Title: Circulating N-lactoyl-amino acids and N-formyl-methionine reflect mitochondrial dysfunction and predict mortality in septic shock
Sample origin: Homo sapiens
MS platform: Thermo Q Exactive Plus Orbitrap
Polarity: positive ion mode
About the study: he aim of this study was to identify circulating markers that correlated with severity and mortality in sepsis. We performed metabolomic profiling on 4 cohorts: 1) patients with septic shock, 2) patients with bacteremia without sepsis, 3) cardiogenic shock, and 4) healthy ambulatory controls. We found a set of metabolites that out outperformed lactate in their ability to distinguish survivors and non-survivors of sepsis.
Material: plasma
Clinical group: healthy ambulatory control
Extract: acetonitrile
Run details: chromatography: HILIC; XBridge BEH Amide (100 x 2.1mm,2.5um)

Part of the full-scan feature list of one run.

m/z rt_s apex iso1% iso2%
214.180 858 8.7e4 - -
143.118 858 7.6e4 - -
200.165 858 6.6e4 - -
399.251 858 6.2e4 - -
149.082 858 5.8e4 - -
294.206 858 5.2e4 - -
199.169 858 4.8e4 - -
332.162 858 4.4e4 - -
163.075 858 4.4e4 - -
98.984 858 4.0e4 - -
223.045 858 4.0e4 - -
227.175 858 3.2e4 - -
163.098 858 3.1e4 - -
251.000 858 2.7e4 - -
114.091 860 4.5e5 - -
149.023 860 4.2e5 8 -
313.143 860 3.6e5 22 -
228.196 860 2.2e5 15 -
279.159 860 1.7e5 17 -
205.086 860 1.2e5 12 -
415.211 860 1.0e5 28 -
134.071 860 9.3e4 - -
174.077 860 7.1e4 - -
432.238 860 6.8e4 - -
158.154 860 5.3e4 - -
473.264 860 5.0e4 - -
135.067 860 4.0e4 - -
331.054 860 3.6e4 - -
179.118 860 3.5e4 - -
148.087 860 3.2e4 - -
136.087 860 3.0e4 - -
304.248 860 3.0e4 - -
354.285 860 2.7e4 - -
227.201 860 2.6e4 - -
91.054 861 1.8e5 - -
288.253 861 9.0e4 - -
262.238 861 8.5e4 - -
258.243 861 5.2e4 - -
358.201 861 4.5e4 - -
290.269 864 6.3e5 16 -
256.263 864 8.8e4 - -
282.279 864 7.3e4 - -
318.300 864 5.4e4 - -
353.266 864 3.1e4 - -
281.048 865 1.6e5 - -
278.903 865 5.2e4 - -
297.022 865 4.2e4 - -
217.083 865 3.6e4 - -
242.973 865 3.5e4 - -
198.185 865 3.1e4 - -
381.297 865 2.9e4 - -
125.107 866 1.1e5 - -
353.027 866 5.1e4 - -
758.569 866 4.3e4 50 -
125.082 866 2.9e4 - -
230.248 868 3.7e4 - -
302.940 868 3.6e4 - -
142.123 869 1.0e5 - -
258.279 869 9.9e4 19 -
361.020 869 4.7e4 - -
172.170 869 4.6e4 - -
156.138 869 3.8e4 - -
122.096 870 6.5e5 9 -
274.274 873 6.3e4 - -
246.243 874 1.6e5 14 -
337.049 876 5.9e4 20 -
218.936 876 3.2e4 - -
218.212 877 3.8e4 - -
139.123 878 6.8e4 - -
216.099 880 3.0e4 - -
346.310 881 8.1e4 19 -
304.300 882 1.9e5 18 -
348.326 882 1.2e5 23 -
339.038 882 1.2e5 - -
224.095 882 8.5e4 - -
219.174 882 4.4e4 - -
315.068 883 1.1e5 21 17
330.098 883 5.6e4 - -
332.331 883 3.8e4 - -
242.284 883 3.8e4 - -
162.907 883 2.9e4 - -
402.098 883 2.6e4 - -
230.248 885 3.0e5 15 -
270.279 885 4.3e4 - -
317.056 886 3.0e5 11 -
375.098 886 5.0e4 - -
355.011 886 3.0e4 - -
202.217 887 1.1e5 - -
289.071 887 9.1e4 - -
396.916 887 7.9e4 23 -
272.295 887 3.3e4 - -
118.086 889 6.8e5 - -
174.185 889 3.5e4 - -
277.071 889 2.8e4 - -
275.094 890 5.9e4 - -
382.877 890 3.7e4 26 -
337.142 893 1.8e5 - -
288.087 893 7.5e4 - -
391.960 893 6.7e4 25 -
346.131 893 4.5e4 - -
324.147 893 3.6e4 - -
290.105 893 3.5e4 - -
194.102 893 3.4e4 - -
205.170 893 2.9e4 - -
280.121 893 2.7e4 - -
75.055 894 5.0e5 3 -
359.124 894 2.2e5 - -
386.124 894 1.0e5 20 -
400.887 894 6.2e4 - -
266.106 894 6.2e4 - -
360.985 894 6.0e4 17 -
310.132 894 4.8e4 - -
304.899 894 4.5e4 - -
190.957 894 3.2e4 - -
308.116 894 2.8e4 - -
127.075 894 2.6e4 - -
191.154 895 1.2e5 13 -
165.139 898 7.2e4 - -
364.142 898 6.8e4 - -
312.155 898 4.0e4 - -
360.127 898 3.7e4 - -
278.106 898 3.7e4 - -
302.983 898 3.5e4 - -
188.958 899 3.1e4 - -
248.095 899 2.7e4 - -
185.165 900 3.5e4 - -
177.139 902 1.6e5 12 -
139.050 902 2.9e4 - -
137.107 903 2.4e5 8 -
120.081 903 2.3e5 9 -
118.123 904 4.3e5 - -
74.096 904 3.6e5 5 -
322.910 904 8.0e4 - -
89.079 904 5.7e4 - -
210.074 904 3.1e4 - -
338.884 904 2.8e4 - -
136.112 907 3.7e4 - -
88.112 908 2.7e4 - -
518.901 912 3.6e4 37 -
144.982 914 1.6e5 - -
118.086 915 3.6e5 - -
146.980 915 7.6e4 - -
700.627 915 6.7e4 53 15
513.945 918 3.5e4 - -
346.946 918 3.5e4 - -
760.583 924 5.2e4 - -
786.600 924 4.6e4 49 -
782.569 926 8.6e4 - -
759.573 926 6.6e4 - -
80.948 926 5.8e4 - -
784.584 926 4.0e4 - -
101.116 926 3.1e4 - -
138.077 926 3.0e4 - -
807.572 926 3.0e4 - -
